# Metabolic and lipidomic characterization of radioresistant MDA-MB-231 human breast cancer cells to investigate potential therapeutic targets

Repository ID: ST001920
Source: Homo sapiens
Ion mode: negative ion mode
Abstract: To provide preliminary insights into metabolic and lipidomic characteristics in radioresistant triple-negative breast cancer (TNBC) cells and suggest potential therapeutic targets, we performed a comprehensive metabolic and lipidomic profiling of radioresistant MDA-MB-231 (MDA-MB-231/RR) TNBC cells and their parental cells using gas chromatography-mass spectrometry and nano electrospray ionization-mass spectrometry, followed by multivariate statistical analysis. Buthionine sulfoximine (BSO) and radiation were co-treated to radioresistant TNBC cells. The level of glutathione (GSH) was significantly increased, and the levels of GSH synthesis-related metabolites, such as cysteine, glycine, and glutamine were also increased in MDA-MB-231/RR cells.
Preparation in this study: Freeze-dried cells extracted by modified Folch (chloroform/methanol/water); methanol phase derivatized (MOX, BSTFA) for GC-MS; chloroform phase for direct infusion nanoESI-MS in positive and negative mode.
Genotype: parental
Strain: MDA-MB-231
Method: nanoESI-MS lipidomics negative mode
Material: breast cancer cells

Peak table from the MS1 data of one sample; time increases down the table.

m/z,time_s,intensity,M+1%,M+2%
1066.0,47,3.0e3,-,-
599.4,47,2.2e3,-,-
759.5,47,3.9e3,-,-
618.2,47,3.2e3,-,-
833.7,47,3.1e3,-,-
776.6,47,2.9e3,-,-
790.7,47,2.5e3,-,-
1037.8,47,2.4e3,-,-
808.2,47,5.3e3,-,-
810.8,47,2.7e3,-,-
1062.5,47,2.4e3,-,-
1064.0,47,2.5e3,-,-
1062.9,47,2.3e3,-,-
787.8,47,6.0e3,-,-
861.6,47,4.3e3,-,-
758.2,47,4.0e3,-,-
718.7,47,4.0e3,-,-
784.7,47,3.2e3,-,-
775.6,47,3.1e3,-,-
581.0,47,2.8e3,-,-
1042.7,47,2.2e3,-,-
560.1,47,5.7e3,-,-
748.6,47,5.2e3,-,-
588.8,47,4.0e3,-,-
889.5,47,3.8e3,-,-
580.3,47,3.3e3,-,-
617.1,47,3.2e3,-,-
600.3,47,2.7e3,50,-
1039.9,47,2.6e3,-,-
778.5,47,2.6e3,-,-
844.5,47,2.4e3,-,-
913.6,47,2.7e3,-,-
606.2,47,2.5e3,-,-
534.2,48,4.2e3,-,-
510.3,48,3.6e3,-,-
837.6,48,3.1e3,-,-
579.1,48,2.9e3,-,-
507.1,48,2.9e3,-,-
523.2,48,2.6e3,52,-
624.1,48,2.6e3,-,-
556.4,48,3.2e3,-,-
762.6,48,2.5e3,-,-
484.1,48,2.2e3,-,-
577.7,48,4.2e3,-,-
807.3,48,4.0e3,-,-
600.1,48,3.1e3,-,-
750.6,48,3.0e3,-,-
1064.6,48,2.4e3,-,-
862.9,48,2.4e3,-,-
747.6,48,6.2e3,-,-
790.5,48,4.4e3,-,-
588.3,48,4.2e3,-,-
640.3,48,2.8e3,-,-
618.0,48,2.6e3,-,-
595.2,48,6.1e3,-,-
591.1,48,3.6e3,-,-
749.7,48,3.0e3,-,-
622.2,48,2.6e3,-,-
838.4,48,2.4e3,-,-
719.4,48,2.4e3,-,-
509.5,48,4.1e3,-,-
552.1,48,3.8e3,-,-
614.1,48,3.4e3,-,-
716.7,48,2.3e3,-,-
1041.5,48,2.3e3,-,-
539.2,48,6.1e3,-,-
607.8,48,5.2e3,-,-
607.0,48,4.9e3,-,-
613.1,48,4.7e3,-,-
540.1,48,3.7e3,-,-
593.5,48,3.7e3,-,-
577.7,48,3.3e3,-,-
747.1,48,3.1e3,-,-
1066.6,48,3.0e3,-,-
551.8,48,2.6e3,-,-
716.5,48,2.5e3,-,-
773.6,48,2.4e3,-,-
792.4,48,2.2e3,-,-
611.3,49,5.9e3,-,-
591.8,49,3.0e3,-,-
597.5,49,2.7e3,-,-
624.3,49,2.4e3,-,-
570.3,49,2.3e3,-,-
617.3,49,2.7e3,-,-
804.5,49,2.5e3,-,-
773.6,49,2.4e3,-,-
884.6,49,2.3e3,-,-
759.9,49,5.9e3,-,-
511.1,49,5.8e3,-,-
589.0,49,4.4e3,-,-
556.9,49,4.1e3,-,-
632.2,49,3.0e3,-,-
774.7,49,2.5e3,-,-
616.0,49,4.5e3,-,-
612.5,49,4.4e3,-,-
590.2,49,4.1e3,-,-
510.4,49,4.0e3,-,-
1067.0,49,2.6e3,-,-
777.5,49,2.5e3,-,-
1088.6,49,2.3e3,-,-
747.6,49,6.3e3,-,-
750.5,49,3.3e3,-,-
597.3,49,3.2e3,44,-
552.1,49,3.1e3,-,-
621.1,49,2.6e3,-,-
883.6,49,2.3e3,-,-
539.1,49,6.2e3,-,-
836.7,49,3.3e3,-,-
889.6,49,3.0e3,-,-
775.7,49,2.6e3,-,-
538.8,49,6.1e3,-,-
583.3,49,5.7e3,-,-
578.3,49,4.6e3,-,-
540.3,49,4.2e3,-,-
533.3,49,3.0e3,-,-
1037.3,49,2.6e3,56,-
626.2,49,2.5e3,-,-
721.6,49,2.2e3,-,-
568.2,49,6.1e3,-,-
582.7,49,5.6e3,-,-
785.1,49,4.7e3,-,-
612.8,49,3.5e3,-,-
580.8,49,3.0e3,-,-
889.7,49,2.9e3,-,-
886.6,50,5.5e3,-,-
566.8,50,4.0e3,-,-
576.1,50,3.7e3,-,-
1066.9,50,3.0e3,-,-
862.8,50,2.6e3,-,-
561.8,50,5.5e3,-,-
835.8,50,4.4e3,-,-
836.6,50,4.1e3,72,-
597.3,50,3.7e3,-,-
550.2,50,3.7e3,-,-
834.5,50,3.6e3,-,-
589.2,50,3.5e3,-,-
833.7,50,3.1e3,-,-
576.5,50,2.6e3,-,-
1068.6,50,2.4e3,-,-
1039.6,50,3.1e3,-,-
549.0,50,2.9e3,-,-
551.5,50,2.5e3,-,-
775.5,50,3.9e3,77,-
818.5,50,3.4e3,-,-
807.1,50,2.8e3,-,-
806.0,50,2.4e3,-,-
762.6,50,2.4e3,-,-
816.4,50,2.2e3,70,-
614.7,50,2.2e3,-,-
619.1,50,2.2e3,-,-
620.1,50,2.4e3,-,-
598.3,50,2.3e3,-,-
748.6,50,5.8e3,-,-
807.5,50,5.1e3,-,-
508.7,50,4.0e3,-,-
632.5,50,3.2e3,-,-
719.6,50,2.9e3,58,-
616.2,50,5.4e3,-,-
612.9,50,4.9e3,-,-
578.4,50,4.1e3,-,-
862.6,50,3.2e3,-,-
831.5,50,2.5e3,-,-
857.5,50,2.3e3,61,-
637.2,51,2.2e3,-,-
1058.3,51,2.2e3,84,-
612.1,51,5.4e3,-,-
568.2,51,5.2e3,-,-
718.6,51,4.4e3,-,-
550.1,51,3.4e3,-,-
810.4,51,3.2e3,-,-
575.5,51,2.6e3,-,-
789.4,51,5.9e3,63,-
863.6,51,5.7e3,-,-
557.0,51,5.2e3,-,-
592.2,51,4.0e3,-,-
835.1,51,3.3e3,-,-
606.5,51,3.2e3,-,-
762.4,51,3.1e3,-,-
722.6,51,3.0e3,-,-
621.9,51,2.4e3,-,-
1068.3,51,2.4e3,-,-
609.4,51,5.3e3,-,-
615.8,51,4.3e3,-,-
784.0,51,3.3e3,-,-
577.2,51,3.2e3,-,-
615.2,51,2.9e3,-,-
834.0,51,2.4e3,-,-
548.1,51,2.4e3,-,-
716.6,51,2.3e3,-,-
792.5,51,2.3e3,-,-
533.1,51,3.7e3,-,-
580.2,51,3.2e3,-,-
617.0,51,2.9e3,-,-
791.5,51,2.5e3,-,-
579.8,51,2.4e3,-,-
578.0,51,4.5e3,-,-
579.0,51,3.0e3,-,-
632.9,51,2.9e3,-,-
806.2,51,2.6e3,-,-
593.5,51,4.0e3,-,-
631.0,51,3.1e3,-,-
551.2,51,2.9e3,-,-
887.1,51,2.5e3,-,-
790.4,51,3.7e3,-,-
816.5,51,2.6e3,76,-
596.3,52,5.5e3,-,-
759.5,52,3.9e3,-,-
1038.4,52,3.2e3,-,-
540.3,52,2.9e3,-,-
581.6,52,2.8e3,-,-
750.6,52,2.6e3,-,-
558.1,52,3.5e3,-,-
534.0,52,3.5e3,-,-
776.6,52,3.1e3,-,-
634.9,52,2.7e3,-,-
832.1,52,2.4e3,-,-
549.5,52,2.3e3,-,-
775.6,52,3.6e3,-,-
888.7,52,3.4e3,85,-
507.1,52,3.0e3,-,-
552.1,52,2.8e3,-,-
806.3,52,2.4e3,-,-
835.6,52,5.5e3,-,-
861.6,52,4.3e3,-,-
883.6,52,3.4e3,59,-
577.6,52,3.1e3,-,-
1066.9,52,2.9e3,-,-
640.1,52,2.7e3,-,-
557.0,52,4.9e3,-,-
810.6,52,3.2e3,-,-
581.1,52,2.8e3,-,-
597.4,52,2.6e3,-,-
865.6,52,2.5e3,-,-
617.6,52,2.4e3,-,-
583.1,52,5.4e3,-,-
836.6,52,4.8e3,-,-
1065.6,52,3.1e3,-,-
774.4,52,2.8e3,-,-
746.5,52,2.5e3,-,-
748.7,52,4.2e3,-,-
719.6,52,3.0e3,-,-
748.4,52,2.9e3,-,-
1040.3,52,2.7e3,-,-
616.0,52,5.1e3,-,-
864.7,52,3.6e3,-,-
589.4,52,3.4e3,-,-
833.4,52,2.7e3,-,-
1042.7,52,2.3e3,58,-
608.2,53,5.9e3,-,-
589.2,53,4.4e3,-,-
718.6,53,4.0e3,-,-
1014.6,53,2.7e3,-,-
640.8,53,2.5e3,-,-
820.5,53,2.7e3,-,-
1012.5,53,2.6e3,93,-
811.5,53,2.5e3,-,-
759.3,53,4.4e3,-,-
790.8,53,3.6e3,-,-
593.2,53,3.3e3,-,-
626.4,53,2.4e3,-,-
598.3,53,2.2e3,-,-
610.1,53,6.2e3,-,-
588.0,53,5.6e3,-,-
834.7,53,2.9e3,-,-
618.5,53,2.8e3,-,-
773.6,53,2.6e3,-,-
835.6,53,5.9e3,-,-
808.4,53,4.7e3,70,-
818.5,53,4.2e3,-,-
790.0,53,3.7e3,-,-
623.5,53,2.3e3,-,-
534.4,53,6.0e3,-,-
886.6,53,5.8e3,-,-
595.1,53,5.1e3,-,-
790.4,53,4.7e3,-,-
783.9,53,3.3e3,-,-
606.2,53,3.2e3,-,-
618.1,53,3.1e3,-,-
550.5,53,2.8e3,-,-
761.7,53,4.0e3,-,-
550.2,53,3.6e3,-,-
580.1,53,3.2e3,-,-
722.6,53,3.0e3,-,-
1068.6,53,2.6e3,58,-
567.1,53,5.2e3,-,-
576.0,53,3.4e3,-,-
615.3,53,3.0e3,-,-
642.1,53,2.7e3,-,-
758.0,54,3.9e3,-,-
540.1,54,3.4e3,-,-
623.4,54,2.7e3,-,-
619.1,54,2.5e3,-,-
911.7,54,2.3e3,-,-
805.1,54,2.3e3,-,-
534.1,54,3.1e3,-,-
774.5,54,3.0e3,-,-
512.2,54,2.7e3,-,-
792.5,54,2.3e3,-,-
560.3,54,4.9e3,-,-
864.6,54,4.0e3,50,-
810.2,54,3.4e3,-,-
508.3,54,2.9e3,-,-
783.5,54,2.9e3,-,-
569.2,54,2.9e3,-,-
745.6,54,2.8e3,-,-
775.9,54,2.4e3,-,-
787.7,54,6.0e3,-,-
568.4,54,4.4e3,-,-
888.6,54,3.9e3,-,-
836.7,54,3.6e3,-,-
578.4,54,3.6e3,-,-
510.1,54,3.5e3,-,-
1064.9,54,3.0e3,-,-
640.5,54,2.3e3,-,-
616.3,54,4.6e3,-,-
775.6,54,3.8e3,-,-
748.8,54,3.7e3,65,-
599.9,54,2.8e3,-,-
792.3,54,2.6e3,-,-
507.4,54,2.6e3,-,-
831.4,54,2.5e3,-,-
812.5,54,2.5e3,-,-
838.5,54,2.4e3,59,-
1062.4,54,2.3e3,-,-
1012.6,54,2.2e3,-,-
863.7,54,6.1e3,-,-
612.5,54,4.1e3,-,-
819.3,54,3.3e3,-,-
810.6,54,3.2e3,-,-
507.1,54,2.7e3,-,-
1037.4,54,2.3e3,-,-
806.8,54,3.0e3,-,-
633.1,54,2.8e3,-,-
579.3,54,2.5e3,-,-
635.2,54,2.4e3,-,-
790.6,54,3.2e3,-,-
1086.5,54,2.6e3,-,-
816.5,54,2.4e3,72,-
626.1,54,2.4e3,-,-
1037.0,54,2.3e3,-,-
592.0,55,4.1e3,-,-
577.8,55,3.9e3,-,-
557.9,55,3.3e3,-,-
746.6,55,2.8e3,-,-
838.7,55,2.6e3,-,-
749.6,55,2.6e3,-,-
549.0,55,2.4e3,-,-
1088.4,55,2.3e3,-,-
1062.2,55,2.2e3,-,-
509.1,55,6.0e3,-,-
639.9,55,2.3e3,63,-
831.6,55,2.2e3,-,-
606.3,55,2.4e3,-,-
588.0,55,5.7e3,-,-
835.5,55,4.9e3,-,-
508.5,55,4.0e3,-,-
888.8,55,3.7e3,59,-
538.2,55,6.3e3,-,-
511.0,55,5.4e3,-,-
596.2,55,5.2e3,-,-
568.2,55,5.1e3,-,-
592.2,55,4.0e3,-,-
588.9,55,3.8e3,-,-
534.1,55,4.3e3,-,-
612.9,55,3.9e3,-,-
886.1,55,3.7e3,-,-
589.9,55,3.6e3,-,-
1040.6,55,3.3e3,68,-
783.6,55,3.0e3,-,-
552.4,55,2.6e3,-,-
591.6,55,2.4e3,-,-
616.0,55,5.8e3,-,-
806.5,55,3.3e3,-,-
790.6,55,2.7e3,-,-
1064.8,55,2.6e3,-,-
785.1,56,5.2e3,-,-
1067.5,56,3.4e3,-,-
832.5,56,2.3e3,-,-
621.1,56,2.2e3,-,-
567.1,56,4.8e3,-,-
606.6,56,3.8e3,-,-
889.6,56,3.5e3,52,-
804.4,56,2.4e3,-,-
718.6,56,3.7e3,-,-
569.5,56,2.6e3,-,-
620.3,56,2.4e3,-,-
624.2,56,2.2e3,-,-
538.7,56,4.5e3,-,-
808.9,56,4.1e3,-,-
557.3,56,3.9e3,-,-
784.8,56,3.8e3,-,-
581.0,56,3.0e3,-,-
837.5,56,2.7e3,78,-
624.1,56,2.5e3,-,-
764.5,56,2.3e3,-,-
1090.5,56,2.2e3,-,-
611.1,56,5.7e3,-,-
631.0,56,3.5e3,-,-
550.1,56,3.5e3,-,-
862.9,56,2.3e3,-,-
